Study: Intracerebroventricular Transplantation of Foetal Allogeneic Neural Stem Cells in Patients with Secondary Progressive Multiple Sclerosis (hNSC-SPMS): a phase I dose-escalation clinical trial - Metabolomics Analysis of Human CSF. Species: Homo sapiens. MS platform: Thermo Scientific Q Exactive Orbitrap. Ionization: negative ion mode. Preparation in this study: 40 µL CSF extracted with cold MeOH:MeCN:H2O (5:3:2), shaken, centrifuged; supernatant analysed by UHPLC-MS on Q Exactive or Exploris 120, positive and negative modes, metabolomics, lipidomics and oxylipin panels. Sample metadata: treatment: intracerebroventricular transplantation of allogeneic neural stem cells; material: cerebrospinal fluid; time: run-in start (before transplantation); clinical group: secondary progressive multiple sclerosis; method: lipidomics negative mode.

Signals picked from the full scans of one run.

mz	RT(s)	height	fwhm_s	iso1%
297.5813	177	7.6e4	2	-
164.8178	177	6.9e4	7	-
148.8182	177	4.1e4	7	-
202.0291	177	3.8e4	3	-
238.6727	178	4.6e4	7	-
152.0050	178	3.1e4	4	-
806.1036	178	7.9e4	11	-
376.0426	178	6.3e4	4	-
885.1135	178	5.4e4	8	-
642.0158	178	4.1e4	4	-
687.1138	179	9.7e4	3	39
747.3882	179	6.9e4	3	-
201.9357	179	3.6e4	4	-
151.0501	179	2.9e4	6	-
613.0757	179	8.9e4	5	52
535.1543	179	7.3e4	5	-
641.1068	179	6.8e4	7	-
656.0686	179	6.5e4	8	61
425.2763	179	6.3e4	2	-
565.0165	179	5.5e4	6	-
283.7618	179	4.5e4	3	-
349.0077	179	3.1e4	6	-
642.1071	180	5.3e4	4	-
163.0606	180	4.0e4	8	-
269.1511	181	7.1e4	36	-
523.3239	181	6.5e4	6	-
223.1449	181	6.1e4	40	-
698.1656	181	4.6e4	7	-
212.1289	181	4.2e4	42	-
190.0979	181	3.9e4	25	-
771.1159	181	1.1e5	7	74
686.1164	181	1.0e5	20	-
519.8551	181	9.1e4	6	-
590.0704	181	5.5e4	5	-
178.0979	181	5.1e4	41	-
148.0758	181	4.7e4	40	-
255.0720	181	4.5e4	3	-
215.0093	181	3.3e4	8	-
390.3129	182	1.1e5	20	-
453.0375	182	1.1e5	7	-
415.0925	182	9.8e4	9	-
274.9719	182	9.3e4	8	-
589.0701	182	8.4e4	8	-
703.1437	182	7.8e4	4	61
1147.2783	182	7.7e4	3	-
520.8351	182	7.7e4	6	-
681.1500	182	6.8e4	5	-
479.0722	182	6.6e4	7	-
524.3308	182	6.4e4	6	-
693.1236	182	6.4e4	4	62
343.0529	182	5.7e4	10	-
306.9612	182	5.6e4	6	-
505.1058	182	5.6e4	5	-
1289.2370	182	5.4e4	5	-
414.9977	182	5.3e4	5	-
521.8295	182	5.3e4	4	-
433.0670	182	4.8e4	8	-
431.0169	182	3.2e4	4	-
697.1667	182	1.1e5	12	-
1148.2768	182	1.1e5	3	91
539.0930	182	9.3e4	8	57
710.1652	182	8.3e4	3	-
305.9639	182	7.9e4	9	-
210.0661	182	6.3e4	4	-
725.1256	182	6.2e4	8	41
397.3322	182	5.7e4	6	-
699.1486	182	5.6e4	6	-
1357.2756	182	5.5e4	2	-
659.1375	182	4.9e4	5	-
317.0187	182	4.8e4	5	-
563.1304	182	4.4e4	5	-
164.0821	182	4.1e4	41	-
567.0886	182	3.9e4	5	-
364.9856	182	3.6e4	3	-
687.1463	182	3.0e4	4	-
211.1449	182	2.7e4	45	-
172.0972	182	2.6e4	47	-
388.0980	183	1.1e5	11	-
389.0950	183	5.9e4	4	-
713.0547	183	4.5e4	7	-
211.0635	183	4.4e4	9	-
176.0822	183	2.3e4	36	-
641.0142	184	6.6e4	8	-
753.1028	184	5.0e4	5	-
1207.2562	184	4.7e4	8	93
807.1032	184	3.6e4	9	-
1266.2300	184	3.5e4	4	111
733.1170	184	3.2e4	3	-
705.1429	184	2.7e4	5	-
139.0866	184	2.5e4	36	-
242.0609	184	2.3e4	4	-
737.0945	184	1.1e5	4	36
491.9984	184	8.3e4	8	-
657.1423	184	8.2e4	4	52
1345.2066	184	6.9e4	3	74
717.1051	184	5.1e4	5	-
1343.2061	184	4.7e4	3	97
1133.2239	184	3.0e4	3	-
207.0874	184	2.2e4	3	-
755.1321	185	1.0e5	4	56
831.0832	185	6.9e4	6	84
881.0848	185	3.3e4	7	-
656.1582	185	3.1e4	5	-
714.0560	185	4.4e4	3	-
221.1293	185	3.0e4	39	-
670.1764	186	2.3e4	8	-
449.0613	186	4.3e4	3	-
835.1330	186	2.1e4	10	-
283.1665	187	7.9e4	40	-
500.0904	187	2.7e4	33	-
177.1026	187	1.6e4	36	-
411.3485	187	2.4e4	6	-
837.1321	187	1.5e4	5	-
367.3586	188	4.3e4	5	-
715.1264	188	3.4e4	5	-
686.1520	188	4.0e4	3	-
387.0615	188	3.9e4	5	-
685.1499	188	3.9e4	3	-
327.0945	188	3.6e4	4	-
688.1460	188	3.0e4	7	65
769.1844	188	2.5e4	2	-
248.1407	188	2.2e4	37	-
235.1450	188	1.6e4	8	-
721.1271	189	7.8e4	4	55
179.0558	189	3.3e4	12	-
165.0659	189	2.5e4	6	-
646.1315	189	2.1e4	8	-
161.0447	189	1.7e4	33	-
223.1198	189	1.6e4	8	-
625.1492	189	7.3e4	5	-
626.1500	189	4.8e4	4	-
955.1234	189	2.4e4	12	-
833.1912	189	2.2e4	4	75
165.1025	189	1.8e4	32	-
858.0947	189	5.6e4	7	-
661.1256	189	3.4e4	3	38
627.1473	189	3.3e4	5	-
953.1239	189	2.8e4	10	-
130.0399	189	2.7e4	19	-
255.1351	189	2.6e4	40	-
227.0289	189	1.7e4	8	-
210.1245	189	1.4e4	2	-
239.4445	190	2.1e4	8	-
507.0856	190	1.5e4	5	-
657.1578	190	1.3e4	4	-
175.0870	190	1.2e4	7	-
579.0703	190	1.1e5	15	52
337.3118	190	7.3e4	5	28
860.0922	190	3.6e4	13	-
887.1121	190	1.8e4	7	-
238.6728	190	1.7e4	3	-
166.0978	190	1.4e4	40	-
824.1468	191	1.1e5	6	79
669.1756	191	3.1e4	10	-
921.1341	191	2.4e4	6	93
875.1456	191	2.4e4	8	-
535.4083	191	1.2e4	7	-
761.1504	191	5.0e4	5	70
425.3640	192	3.6e4	6	-
818.5922	192	1.6e4	4	-
242.0609	192	1.5e4	6	-
262.1563	192	1.3e4	33	-
381.3741	192	1.5e4	9	-
521.1011	192	4.8e4	4	-
655.0894	192	4.0e4	11	47
161.0711	192	1.3e4	29	-
789.1459	193	5.2e4	4	-
790.1449	193	4.7e4	4	-
791.1441	193	3.9e4	4	54
202.0981	193	1.3e4	3	-
669.1423	193	2.3e4	4	-
460.0817	193	1.7e4	3	-
811.1365	193	1.1e4	4	-
325.3114	194	2.4e4	14	-
439.3794	194	1.9e4	8	-
220.1092	194	1.2e4	3	-
205.1089	194	1.0e4	5	-
859.0919	194	6.9e4	9	-
857.0940	194	5.8e4	18	-
838.1628	194	1.3e4	3	-
689.1131	194	1.1e4	2	-
779.1170	195	8.8e4	8	76
782.1154	195	5.0e4	8	55
894.2057	195	2.6e4	5	78
869.1853	195	1.9e4	2	-
715.0534	195	1.8e4	3	-
876.1460	195	1.5e4	9	87
878.2163	195	1.5e4	3	-
868.1871	195	1.4e4	2	-
828.1753	195	2.4e4	7	58
977.1894	195	1.2e4	2	-
956.1553	195	5.7e4	7	82
286.1665	195	2.8e4	35	-
929.1335	195	2.3e4	6	82
365.0322	195	2.0e4	22	-
867.1869	195	1.4e4	4	-
270.2159	195	1.2e4	18	-
157.0610	196	2.8e4	80	-
198.0767	196	1.5e4	74	-
200.1287	196	1.4e4	35	-
242.1398	196	1.3e4	34	-
231.0904	196	1.1e4	4	-
147.0554	196	9.8e3	17	-
225.1605	196	1.8e4	71	-
316.9793	196	1.3e4	18	-
449.0626	196	1.2e4	4	-
135.0552	196	1.1e4	37	-
395.0693	196	1.1e4	5	-
169.0610	196	9.7e3	3	-
933.1311	197	1.2e4	3	-
185.0814	197	1.0e4	8	-
206.0932	197	1.4e4	66	-
211.9189	197	1.3e4	23	-
247.0138	197	9.1e3	4	-
283.0290	198	8.6e4	27	-
781.1155	198	8.1e4	8	-
299.0066	198	5.1e4	28	-
226.1445	198	2.5e4	44	-
827.1740	198	2.4e4	7	-
208.1087	198	1.7e4	33	-
270.1465	198	1.4e4	22	-
194.0930	198	1.3e4	45	-
646.1315	198	1.2e4	4	-
243.1351	198	9.1e3	3	-
267.1718	198	1.4e4	40	-
501.0883	198	1.2e4	4	-
184.1337	198	8.3e3	4	-
339.3271	198	6.9e4	5	-
732.1765	198	1.7e4	6	-
125.0708	198	1.4e4	25	-
203.0592	198	1.1e4	23	-
187.0970	198	1.1e4	4	-
316.0580	198	8.8e3	4	-
730.1783	199	4.5e4	6	-
285.0267	199	1.7e4	26	-
615.1614	199	1.3e4	4	-
331.0196	199	1.3e4	16	-
223.1085	199	1.2e4	24	-
198.1243	199	1.2e4	16	-
187.1082	199	1.1e4	3	-
400.9992	199	1.1e4	2	-
344.0389	199	3.8e4	26	-
453.3953	199	1.5e4	11	-
199.0458	199	1.3e4	23	-
227.1401	199	1.2e4	32	-
205.1593	199	1.2e4	10	-
143.0816	199	1.0e4	4	-
189.1027	199	9.7e3	4	-
393.9631	200	2.0e4	28	-
340.3305	200	1.9e4	4	-
150.0551	200	1.4e4	46	-
647.1308	200	1.4e4	18	-
279.1719	200	1.2e4	13	-
267.1355	200	1.1e4	5	-
543.1201	200	1.1e4	5	-
235.1450	200	1.0e4	4	-
266.1514	200	9.1e3	3	-
719.1502	200	1.1e5	5	59
344.9994	200	4.6e4	28	21
222.9770	200	3.7e4	24	-
379.0040	200	2.2e4	24	-
284.0307	200	1.8e4	25	-
563.1304	200	1.5e4	4	-
209.0930	200	1.5e4	37	-
761.5834	200	1.5e4	3	-
210.1245	200	1.5e4	41	-
767.2067	200	1.4e4	3	77
317.9769	200	1.4e4	23	-
218.9990	200	1.3e4	27	-
146.0813	200	1.3e4	51	-
199.1085	200	1.2e4	21	-
272.1508	200	1.2e4	16	-
525.1126	200	1.1e4	5	-
226.1083	200	1.1e4	61	-
132.0443	200	1.0e4	3	-
194.1181	200	9.1e3	3	-
238.9899	201	3.9e4	28	-
191.9834	201	3.3e4	41	-
222.6840	201	2.0e4	8	-
188.0098	201	2.0e4	30	-
265.1560	201	1.2e4	13	-
171.0142	201	1.1e4	20	-
148.0506	201	9.2e3	7	-
361.0123	201	2.1e4	29	-
231.1432	201	1.3e4	11	-
245.1509	201	1.2e4	2	-
318.9945	201	2.4e4	27	-
135.0472	201	1.8e4	19	-
220.1092	201	1.2e4	17	-
321.0506	201	1.1e4	8	-
184.0096	201	1.0e4	16	-
233.1295	201	9.4e3	4	-
335.9748	201	9.0e3	4	-
192.0773	201	8.9e3	6	-
353.3430	202	3.6e4	5	-
329.0220	202	3.5e4	24	-
377.9855	202	3.0e4	26	-
833.1911	202	2.7e4	5	-
236.1403	202	2.2e4	35	-
441.0180	202	1.8e4	25	-
815.1803	202	1.5e4	3	-
196.0975	202	1.5e4	25	-
244.1555	202	1.3e4	28	-
202.0982	202	1.1e4	19	-
187.1082	202	9.9e3	3	-
208.0976	202	9.8e3	7	-
157.0974	202	4.5e4	80	-
345.0345	202	3.4e4	28	-
269.0134	202	3.0e4	20	-
834.1917	202	2.6e4	5	81
896.1915	202	2.1e4	4	88
869.1669	202	2.1e4	5	65
840.5770	202	1.6e4	4	-
816.5771	202	1.5e4	3	-
816.1804	202	1.4e4	2	-
381.0103	202	1.3e4	19	-
467.4107	202	1.2e4	4	-
211.1336	202	1.2e4	7	-
160.0970	202	1.1e4	38	-
330.9840	202	1.1e4	19	-
167.0441	202	8.4e3	8	-
237.9923	203	3.2e4	29	-
194.9813	203	2.9e4	26	-
425.0406	203	1.5e4	21	-
646.1321	203	1.2e4	11	-
213.1242	203	1.2e4	54	-
284.1703	203	1.1e4	9	-
304.9794	203	1.1e4	5	-
583.1030	203	9.4e3	3	-
378.9844	203	1.8e4	22	-
501.0882	203	1.4e4	17	-
190.9855	203	1.4e4	43	-
223.1199	203	1.2e4	3	-
364.9886	203	1.1e4	8	-
182.0929	203	1.0e4	19	-
223.3754	204	4.1e4	7	-
400.9988	204	1.6e4	14	-
239.4453	204	1.3e4	5	-
201.3223	204	1.2e4	5	-
239.1402	204	1.9e4	41	-
219.1137	204	1.3e4	34	-
237.0288	205	2.3e4	27	-
172.9935	205	2.1e4	22	-
284.9909	205	1.9e4	25	-
597.1004	205	1.2e4	10	-
143.9904	205	1.0e4	15	-
142.0499	205	9.3e3	4	-
533.3526	205	4.3e4	24	42
376.9880	205	2.8e4	30	-
177.9676	205	2.1e4	33	-
229.9295	205	1.8e4	29	-
188.9713	205	1.7e4	26	-
241.1194	205	1.3e4	61	-
315.0063	205	8.9e3	5	-
270.2524	205	8.6e3	2	-
367.3586	205	6.4e4	5	29
535.4067	205	2.2e4	15	-
254.9486	205	1.6e4	25	-
169.0862	205	1.1e4	11	-
251.1403	205	9.5e3	4	-
215.0927	205	9.3e3	9	-
180.0772	205	9.0e3	6	-
288.1820	206	2.0e4	38	-
392.9658	206	1.6e4	31	-
156.1021	206	1.3e4	77	-
347.9740	206	8.4e3	4	-
360.0173	206	2.7e4	27	-
189.0068	206	2.5e4	32	-
511.3590	206	1.8e4	14	-
394.9818	206	1.7e4	28	-
286.2029	206	9.5e3	11	-
511.2338	206	9.3e3	2	-
176.9596	206	9.1e3	8	-
185.0301	206	8.1e3	3	-
818.5933	207	4.8e4	4	52
202.1080	207	1.3e4	65	-
127.0865	207	1.3e4	47	-
205.1594	207	1.1e4	23	-
351.0165	207	9.8e3	5	-
215.1288	207	8.3e3	4	-
175.0870	207	1.1e4	14	-
203.9904	207	1.0e4	17	-
143.0816	208	1.2e4	6	-
271.9410	208	2.6e4	29	-
243.9532	208	1.8e4	35	-
448.0834	208	9.8e3	12	-
381.3742	209	2.6e4	7	-
337.2366	209	2.0e4	41	-
250.1562	209	1.4e4	35	-
376.1852	209	9.0e3	4	-
408.2685	209	7.4e3	2	-
519.3913	209	4.3e4	18	41
593.3737	209	4.2e4	19	41
185.0926	209	1.5e4	75	-
214.1085	209	9.8e3	7	-
221.9579	209	8.9e3	5	-
509.3621	209	4.2e4	16	44
261.1458	209	1.5e4	75	-
212.9476	209	1.1e4	18	-
177.0663	209	8.8e3	10	-
